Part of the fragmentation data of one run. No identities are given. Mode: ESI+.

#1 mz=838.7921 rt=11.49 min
peaks = [(430.914,999),(226.951,826),(362.926,611),(498.902,276),(566.886,141),(158.962,138),(702.857,124),(294.938,117),(770.866,105),(431.915,89)]

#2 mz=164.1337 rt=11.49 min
peaks = [(134.096,999),(135.104,792),(120.081,361),(147.102,192),(136.104,168),(148.108,155),(149.120,99),(91.051,97),(133.092,97),(134.178,95)]

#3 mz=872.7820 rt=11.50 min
peaks = [(226.952,999),(430.915,518),(702.858,433),(362.925,379),(294.935,349),(566.890,319),(378.900,277),(227.959,253),(600.869,190),(460.930,184)]

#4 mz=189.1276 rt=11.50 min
peaks = [(134.096,999),(149.119,715),(159.097,254),(148.112,219),(173.107,217),(160.107,168),(149.033,141),(129.075,139),(150.123,137),(135.104,130)]

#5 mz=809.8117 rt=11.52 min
peaks = [(226.947,999),(430.913,830),(336.928,783),(150.129,690),(472.901,542),(362.929,449),(265.964,399),(404.926,385),(469.922,352),(634.880,251)]

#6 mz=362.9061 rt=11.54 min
peaks = [(158.966,999),(226.947,477),(90.977,378),(217.007,203),(122.981,196),(248.085,192),(230.052,165),(232.057,155),(275.220,151),(162.800,144)]

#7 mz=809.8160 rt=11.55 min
peaks = [(226.950,999),(404.912,911),(265.963,778),(150.128,605),(362.927,537),(401.934,433),(430.917,374),(498.925,335),(472.910,299),(402.005,247)]

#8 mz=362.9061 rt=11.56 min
peaks = [(158.965,999),(226.952,325),(90.985,218),(303.002,205),(134.098,192),(230.058,189),(119.084,179),(263.173,173),(159.969,169),(293.216,163)]

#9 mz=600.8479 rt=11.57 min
peaks = [(226.952,999),(362.929,984),(430.913,669),(158.964,560),(294.941,406),(498.910,281),(566.909,263),(570.855,221),(242.922,194),(336.926,176)]

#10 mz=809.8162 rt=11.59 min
peaks = [(150.128,999),(226.952,754),(401.938,260),(265.963,235),(151.131,228),(200.950,220),(158.960,183),(498.900,180),(540.883,178),(765.646,166)]

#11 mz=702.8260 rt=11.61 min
peaks = [(226.950,999),(362.926,310),(294.935,227),(158.962,215),(430.907,187),(227.958,59),(228.952,43),(498.897,40),(363.928,36),(188.102,26)]

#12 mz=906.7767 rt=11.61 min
peaks = [(430.912,999),(498.900,976),(226.950,935),(362.926,814),(566.885,487),(634.875,296),(294.935,207),(702.864,114),(363.932,106),(840.496,92)]

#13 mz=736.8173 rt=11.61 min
peaks = [(226.950,999),(430.915,565),(362.927,419),(498.900,368),(634.873,326),(566.887,306),(158.965,279),(702.858,186),(430.807,168),(635.978,164)]

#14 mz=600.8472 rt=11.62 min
peaks = [(226.950,999),(362.927,575),(158.964,363),(498.895,268),(430.910,184),(294.937,135),(431.920,98),(336.930,84),(566.908,83),(90.978,73)]

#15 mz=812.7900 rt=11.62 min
peaks = [(150.126,999),(472.900,334),(151.126,293),(362.917,232),(158.962,210),(265.957,208),(226.947,201),(401.937,199),(702.870,188),(430.912,184)]

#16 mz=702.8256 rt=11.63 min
peaks = [(226.950,999),(362.925,312),(430.909,181),(294.936,171),(158.964,128),(227.955,71),(363.932,49),(200.950,35),(228.947,35),(498.890,35)]

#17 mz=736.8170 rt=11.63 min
peaks = [(226.950,999),(430.915,683),(362.929,358),(702.857,316),(158.965,305),(294.938,279),(566.880,247),(634.873,198),(532.888,187),(733.340,178)]

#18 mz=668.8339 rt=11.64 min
peaks = [(226.951,999),(362.925,835),(430.909,695),(158.963,421),(498.898,267),(566.886,261),(499.910,248),(394.883,203),(318.945,117),(565.239,117)]

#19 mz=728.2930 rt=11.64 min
peaks = [(226.950,999),(725.495,368),(481.863,308),(333.266,285),(420.900,285),(158.962,263),(320.853,259),(608.436,225),(523.157,222),(658.621,214)]

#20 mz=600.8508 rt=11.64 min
peaks = [(226.950,999),(362.926,398),(158.964,335),(430.914,280),(200.954,114),(401.934,111),(198.096,95),(434.471,92),(259.234,89),(294.939,85)]

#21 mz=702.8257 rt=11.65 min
peaks = [(226.951,999),(362.927,281),(158.964,181),(430.914,165),(294.938,146),(227.957,81),(295.945,41),(498.899,39),(363.927,30),(360.909,28)]

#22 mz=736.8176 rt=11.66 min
peaks = [(226.949,999),(362.929,635),(430.914,331),(566.895,302),(158.964,212),(227.953,187),(634.877,164),(734.573,159),(702.873,151),(378.917,125)]

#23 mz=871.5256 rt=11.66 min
peaks = [(226.949,999),(362.925,903),(634.873,489),(498.896,434),(430.917,431),(533.253,363),(593.283,298),(158.965,284),(770.830,246),(275.209,243)]

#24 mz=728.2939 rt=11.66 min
peaks = [(685.436,999),(658.613,879),(408.915,600),(659.595,559),(365.012,528),(135.007,511),(420.877,504),(270.901,496),(158.965,455),(616.818,448)]

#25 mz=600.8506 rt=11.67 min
peaks = [(226.950,999),(430.915,381),(158.964,362),(362.924,303),(566.880,170),(434.886,137),(294.939,134),(363.926,130),(216.927,101),(298.919,96)]

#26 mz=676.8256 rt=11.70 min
peaks = [(226.963,999),(200.964,695),(336.949,502),(265.978,356),(430.938,341),(362.939,326),(294.955,274),(270.988,244),(375.970,219),(502.895,216)]

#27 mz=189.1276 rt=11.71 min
peaks = [(134.105,999),(149.128,627),(135.106,506),(160.121,262),(149.189,214),(173.115,155),(133.099,153),(148.120,147),(144.086,134),(118.982,129)]

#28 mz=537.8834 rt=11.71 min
peaks = [(200.962,999),(226.963,619),(129.997,508),(158.977,455),(265.982,436),(535.354,305),(159.981,229),(402.298,206),(156.998,200),(197.994,200)]

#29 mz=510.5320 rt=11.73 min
peaks = [(508.660,999),(258.315,298),(283.355,273),(239.127,269),(240.305,204),(378.985,196),(121.002,192),(244.068,192),(293.168,188),(259.307,184)]

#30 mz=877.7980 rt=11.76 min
peaks = [(874.523,999),(469.890,749),(226.939,734),(362.900,711),(430.893,708),(401.909,480),(873.522,375),(404.892,340),(702.810,337),(265.949,314)]

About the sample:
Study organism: Scleractinia
MS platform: maXis
Preparation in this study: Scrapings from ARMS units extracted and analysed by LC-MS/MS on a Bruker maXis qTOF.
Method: maXis qTOF LC-MS
Material: ARMS unit scrapings
Setting: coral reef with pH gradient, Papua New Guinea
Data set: Papua New Guinea pH gradient ARMS
